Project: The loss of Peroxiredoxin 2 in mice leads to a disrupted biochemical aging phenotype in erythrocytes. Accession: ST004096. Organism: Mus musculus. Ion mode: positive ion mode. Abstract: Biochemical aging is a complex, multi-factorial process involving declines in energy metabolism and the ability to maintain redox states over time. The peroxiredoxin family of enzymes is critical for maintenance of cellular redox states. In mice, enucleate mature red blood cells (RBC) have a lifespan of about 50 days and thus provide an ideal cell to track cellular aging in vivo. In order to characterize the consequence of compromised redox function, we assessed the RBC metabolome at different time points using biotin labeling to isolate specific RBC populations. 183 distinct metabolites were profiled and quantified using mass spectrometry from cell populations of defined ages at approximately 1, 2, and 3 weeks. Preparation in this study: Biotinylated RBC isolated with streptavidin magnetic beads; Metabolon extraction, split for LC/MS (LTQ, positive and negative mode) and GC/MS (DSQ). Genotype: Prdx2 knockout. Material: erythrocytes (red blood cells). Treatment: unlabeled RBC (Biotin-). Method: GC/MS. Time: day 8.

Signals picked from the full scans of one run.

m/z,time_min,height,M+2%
57.2,3.88,5.3e5,-
100.1,3.88,5.0e5,9
115.1,3.89,1.3e6,-
105.1,3.91,3.8e5,-
128.9,3.96,3.3e5,-
150.4,4.08,4.2e5,-
147.1,4.08,1.2e7,8
262.2,4.08,2.2e6,16
151.1,4.08,2.2e6,11
131.0,4.08,1.1e6,-
266.1,4.08,8.7e5,-
71.9,4.08,6.8e5,-
133.1,4.08,4.7e5,-
168.1,4.08,4.1e5,-
76.0,4.08,4.0e5,-
173.4,4.08,3.7e5,-
224.1,4.08,3.7e5,-
73.0,4.09,1.7e7,6
174.1,4.09,2.3e6,7
77.0,4.09,2.1e6,5
100.0,4.09,1.4e6,8
145.9,4.09,1.3e6,-
221.1,4.09,7.0e5,-
158.1,4.09,4.2e5,-
59.1,4.09,3.8e5,-
117.1,4.09,3.2e5,-
149.9,4.09,3.1e5,-
72.0,4.09,1.2e6,-
207.1,4.16,1.4e6,13
72.4,4.22,3.4e5,-
86.2,4.22,1.0e6,-
85.7,4.22,3.7e5,-
174.1,4.34,1.7e6,6
130.1,4.34,1.4e6,-
100.1,4.34,3.1e5,-
130.0,4.34,1.6e6,-
73.0,4.36,5.1e7,10
147.1,4.36,4.1e7,8
117.0,4.36,3.3e7,4
191.2,4.36,7.2e6,-
72.1,4.36,5.4e6,-
190.2,4.36,4.9e6,-
66.1,4.36,4.7e6,1
133.1,4.36,2.9e6,7
59.1,4.36,2.4e6,-
145.7,4.36,2.3e6,-
219.1,4.36,1.9e6,8
192.2,4.36,1.9e6,-
131.1,4.36,1.8e6,-
88.1,4.36,1.8e6,-
144.9,4.36,1.3e6,-
58.1,4.36,1.2e6,-
55.1,4.36,1.2e6,-
115.0,4.36,8.8e5,-
189.3,4.36,8.6e5,-
87.1,4.36,7.8e5,-
101.1,4.36,7.4e5,-
71.0,4.36,7.2e5,-
102.1,4.36,6.2e5,-
193.2,4.36,5.7e5,6
52.1,4.36,5.3e5,-
57.1,4.36,5.1e5,-
188.3,4.36,4.8e5,-
103.0,4.36,3.5e5,-
132.1,4.36,3.5e5,-
70.1,4.36,3.3e5,-
61.1,4.37,5.9e5,-
221.2,4.43,3.3e5,-
206.7,4.44,3.3e5,-
103.1,4.47,5.2e5,12
192.2,4.47,4.9e5,-
74.1,4.47,3.8e5,-
75.0,4.50,7.1e5,-
160.1,4.50,4.1e5,-
147.1,4.61,2.5e6,-
148.1,4.61,5.0e5,-
146.0,4.61,4.0e5,-
217.2,4.61,3.1e5,-
146.5,4.62,4.8e5,-
143.1,4.70,3.1e6,5
75.0,4.70,1.2e6,-
188.2,4.70,6.6e5,-
70.1,4.70,6.2e5,-
203.2,4.70,4.0e5,15
59.1,4.70,3.5e5,-
198.1,4.73,5.5e6,3
72.1,4.73,3.6e6,-
127.1,4.73,1.4e6,5
84.1,4.73,1.1e6,-
130.0,4.73,9.4e5,-
197.0,4.73,6.8e5,-
255.2,4.73,5.3e5,5
54.1,4.73,3.8e5,-
83.2,4.73,3.5e5,-
86.1,4.73,4.9e7,-
73.0,4.73,2.2e7,5
77.0,4.73,6.3e6,4
85.1,4.73,5.4e6,-
58.1,4.73,4.3e6,-
56.1,4.73,3.8e6,-
57.1,4.73,2.5e6,-
70.1,4.73,2.1e6,-
120.0,4.73,1.2e6,5
69.1,4.73,1.1e6,-
71.1,4.73,8.9e5,-
76.0,4.73,8.4e5,-
170.0,4.73,6.7e5,5
59.1,4.73,6.7e5,21
55.1,4.73,4.8e5,-
143.1,4.73,4.3e5,-
116.1,4.75,1.1e7,3
147.1,4.75,2.5e6,11
115.1,4.76,9.5e5,-
190.0,4.76,4.5e5,-
100.0,4.76,4.4e5,-
170.1,4.78,5.6e5,7
75.0,4.86,1.0e6,-
55.1,4.86,8.9e5,-
67.1,4.86,8.1e5,-
82.1,4.86,6.9e5,-
83.1,4.86,3.5e5,-
143.1,4.89,2.2e6,5
74.1,4.89,4.8e5,-
70.1,4.89,3.8e5,-
188.2,4.89,3.5e5,-
73.0,4.92,9.6e6,12
102.1,4.92,8.9e6,-
147.1,4.92,4.3e6,11
103.1,4.92,1.5e6,-
101.3,4.92,1.2e6,-
204.2,4.92,7.5e5,23
176.1,4.92,6.8e5,12
59.1,4.92,6.6e5,-
66.1,4.92,5.6e5,-
71.9,4.92,5.5e5,-
104.1,4.92,3.6e5,5
80.5,4.92,3.5e5,-
130.1,5.02,7.9e5,-
188.2,5.02,4.8e5,-
174.1,5.02,4.1e5,-
74.1,5.02,3.4e5,-
72.2,5.02,3.9e5,-
146.8,5.11,7.9e5,-
72.2,5.11,4.8e5,-
191.2,5.13,4.7e5,-
281.1,5.31,3.2e5,-
91.1,5.32,3.4e6,-
147.1,5.32,1.3e6,-
92.1,5.33,1.9e6,3
148.1,5.33,1.2e6,3
65.1,5.33,4.9e5,-
105.1,5.33,3.2e5,-
78.1,5.33,3.1e5,-
188.1,5.38,3.6e5,-
73.1,5.42,4.8e6,-
221.1,5.42,1.8e6,12
225.1,5.42,6.1e5,8
248.1,5.42,5.1e5,15
72.1,5.42,5.0e5,-
336.2,5.42,4.2e5,-
151.1,5.42,3.2e5,-
146.7,5.43,3.1e5,-
84.1,5.45,5.0e5,-
70.1,5.45,4.7e5,-
126.1,5.46,1.5e6,-
71.1,5.46,8.9e5,-
56.1,5.46,6.9e5,-
99.2,5.46,4.7e5,-
207.1,5.56,8.1e5,29
72.1,5.56,3.4e5,-
73.0,5.57,5.2e6,-
221.1,5.57,2.4e6,15
225.1,5.57,1.6e6,10
222.2,5.57,6.9e5,-
248.1,5.57,6.3e5,7
77.0,5.57,4.9e5,-
100.1,5.57,3.6e5,-
205.1,5.57,3.5e5,-
73.0,5.64,3.8e6,-
147.1,5.64,1.7e6,12
72.1,5.64,4.7e5,-
151.1,5.64,3.7e5,-
192.1,5.64,3.8e5,-
100.2,5.70,7.9e5,-
144.2,5.73,3.6e5,-
211.1,5.79,4.5e5,-
174.1,5.82,7.9e5,8
147.1,6.01,1.8e6,8
189.2,6.01,8.7e5,-
171.1,6.01,3.7e5,-
170.1,6.14,4.7e5,-
297.6,6.19,6.8e6,-
312.1,6.19,8.7e5,-
299.0,6.19,2.1e8,14
313.0,6.19,2.2e6,-
294.9,6.19,1.7e6,-
71.1,6.19,1.6e6,-
137.0,6.19,1.6e6,10
132.0,6.19,1.2e6,-
269.1,6.19,1.1e6,17
210.2,6.19,1.1e6,-
165.0,6.19,1.1e6,-
281.4,6.19,8.3e5,-
253.1,6.19,5.9e5,-
255.1,6.19,5.8e5,9
180.1,6.19,5.3e5,-
78.1,6.19,4.5e5,-
280.6,6.19,4.1e5,-
291.2,6.19,3.5e5,-
73.0,6.20,9.4e7,6
314.1,6.20,2.9e7,12
133.0,6.20,1.8e7,29
283.1,6.20,1.4e7,13
211.0,6.20,1.2e7,7
207.1,6.20,1.2e7,21
193.0,6.20,9.2e6,20
296.9,6.20,8.8e6,-
147.1,6.20,8.5e6,11
191.0,6.20,8.1e6,-
225.1,6.20,5.7e6,-
131.0,6.20,4.6e6,-
296.1,6.20,3.9e6,-
59.1,6.20,3.2e6,-
115.0,6.20,3.1e6,-
205.1,6.20,2.9e6,-
92.1,6.20,2.7e6,1
77.0,6.20,2.5e6,-
192.1,6.20,2.3e6,-
189.1,6.20,2.3e6,-
119.0,6.20,2.3e6,-
181.0,6.20,2.2e6,-
295.3,6.20,2.2e6,-
221.1,6.20,2.1e6,-
227.1,6.20,1.9e6,9
312.6,6.20,1.8e6,-
117.0,6.20,1.8e6,-
121.0,6.20,1.7e6,-
103.0,6.20,1.6e6,-
151.1,6.20,1.6e6,19
294.2,6.20,1.5e6,-
206.1,6.20,1.4e6,-
190.1,6.20,1.3e6,-
282.2,6.20,1.1e6,-
105.0,6.20,1.1e6,-
162.2,6.20,1.1e6,-
179.0,6.20,1.0e6,-
146.1,6.20,9.1e5,-
61.1,6.20,8.5e5,18
177.0,6.20,8.4e5,-
210.0,6.20,8.3e5,-
57.1,6.20,8.2e5,-
293.3,6.20,8.0e5,-
167.0,6.20,7.7e5,12
183.0,6.20,7.0e5,13
163.1,6.20,6.9e5,-
224.2,6.20,6.7e5,-
145.2,6.20,6.6e5,-
58.1,6.20,6.4e5,-
267.1,6.20,6.2e5,-
116.1,6.20,5.9e5,-
222.2,6.20,5.8e5,-
188.2,6.20,5.6e5,-
90.2,6.20,5.5e5,-
118.1,6.20,5.4e5,-
120.1,6.20,5.4e5,-
123.0,6.20,5.3e5,9
87.1,6.20,5.2e5,-
65.1,6.20,5.2e5,-
223.3,6.20,5.1e5,-
89.1,6.20,4.9e5,-
268.1,6.20,4.9e5,-
150.0,6.20,4.8e5,-
107.0,6.20,4.8e5,20
104.0,6.20,4.8e5,-
178.0,6.20,4.7e5,-
310.0,6.20,4.7e5,-
55.1,6.20,4.4e5,-
79.0,6.20,4.2e5,-
310.9,6.20,4.2e5,-
204.1,6.20,4.2e5,-
197.1,6.20,4.0e5,14
85.0,6.20,3.9e5,-
60.1,6.20,3.8e5,-
287.2,6.20,3.6e5,-
130.0,6.20,3.6e5,-
166.1,6.20,3.5e5,-
289.8,6.20,3.2e5,-
71.9,6.20,3.9e6,-
91.1,6.20,3.4e6,-
158.1,6.21,3.7e5,-
70.1,6.22,8.7e5,-
160.2,6.22,4.6e5,-
128.2,6.23,3.2e5,-
170.1,6.23,4.8e5,6
142.1,6.43,4.7e6,6
73.0,6.43,2.6e6,-
147.1,6.55,9.4e5,-
72.6,6.65,4.0e5,-
73.0,6.75,2.9e6,-
207.1,6.75,1.7e6,-
73.0,6.91,5.6e6,15
204.2,6.91,5.1e6,11
218.1,6.91,3.5e6,10
147.1,6.91,1.2e6,-
100.1,6.91,7.7e5,-
188.2,6.91,7.1e5,-
133.0,6.91,3.3e5,12
72.2,6.91,7.2e5,-
241.1,6.92,3.6e6,6
256.2,6.92,5.7e5,-
113.1,6.92,4.9e5,-
240.0,6.92,3.1e5,-
216.2,7.04,4.5e5,-
72.1,7.04,3.9e5,-
75.0,7.04,3.6e5,-
218.2,7.11,6.3e5,-
73.0,7.11,1.6e6,-
147.1,7.11,5.8e5,-
117.1,7.11,5.2e5,10
219.2,7.11,4.2e5,-
147.1,7.17,3.8e5,-
147.1,7.33,3.9e5,-
126.1,7.41,2.3e6,2
230.2,7.67,5.1e5,-
71.1,7.74,3.8e5,-
72.2,7.74,3.5e5,-
147.1,7.81,1.5e6,-
151.2,7.81,7.9e5,4
148.1,7.81,4.0e5,-
146.2,7.82,3.1e5,-
92.1,7.83,3.9e6,1
91.1,7.83,3.9e6,-
73.0,7.83,2.0e6,-
190.2,7.83,1.0e6,-
57.1,7.83,7.9e5,-
281.2,7.83,7.2e5,25
77.0,7.83,4.0e5,-
65.1,7.83,3.7e5,-
73.0,7.88,3.6e6,14
233.2,7.88,4.3e5,-
245.1,7.88,3.3e5,-
147.1,7.89,1.6e6,13
196.1,8.07,8.8e6,4
72.1,8.07,3.7e5,-
73.0,8.08,4.3e6,13
195.2,8.08,7.7e5,-
77.0,8.08,7.2e5,4
270.2,8.08,5.0e5,12
231.2,8.12,7.4e5,-
73.0,8.12,7.6e6,12
232.1,8.12,7.5e6,9
218.2,8.12,1.5e6,12
100.0,8.12,1.3e6,5
188.2,8.12,6.8e5,14
72.1,8.12,6.5e5,-
202.1,8.12,5.3e5,-
230.7,8.12,4.8e5,-
117.1,8.12,3.4e5,-
156.1,8.15,7.2e6,5
73.0,8.15,4.4e6,-
147.1,8.15,1.7e6,-
154.9,8.15,7.8e5,-
230.2,8.15,7.7e5,-
72.0,8.15,6.4e5,-
258.2,8.15,5.2e5,14
155.2,8.16,8.2e5,-
73.1,8.39,8.5e5,-
115.1,8.39,3.7e5,-
143.2,8.80,4.2e5,-
102.0,8.80,3.4e5,-
142.1,8.80,2.1e6,-
70.1,8.80,1.2e6,-
74.1,8.80,5.2e5,-
141.3,8.80,3.3e5,-
72.3,8.80,4.3e5,-
148.1,8.82,3.4e5,-
348.2,8.82,3.1e5,-
73.0,8.83,4.9e6,19
246.2,8.83,4.7e6,10
147.1,8.83,1.5e6,-
128.1,8.83,1.5e6,-
156.1,8.83,6.3e5,19
230.2,8.83,5.0e5,12
245.3,8.83,4.8e5,-
127.1,8.83,4.1e5,-
84.0,8.83,3.9e5,-
100.1,8.83,3.5e5,-
129.1,8.83,3.4e5,-
72.2,8.83,3.7e5,-
451.1,9.09,1.0e6,17
73.0,9.09,1.1e6,-
92.1,9.30,3.1e6,1
91.1,9.30,2.8e6,-
218.3,9.30,8.1e5,3
90.3,9.30,4.0e5,-
133.1,9.30,3.5e5,-
277.3,9.35,3.2e6,7
292.3,9.35,1.6e6,8
221.1,9.35,7.0e5,3
72.2,9.35,3.6e5,-
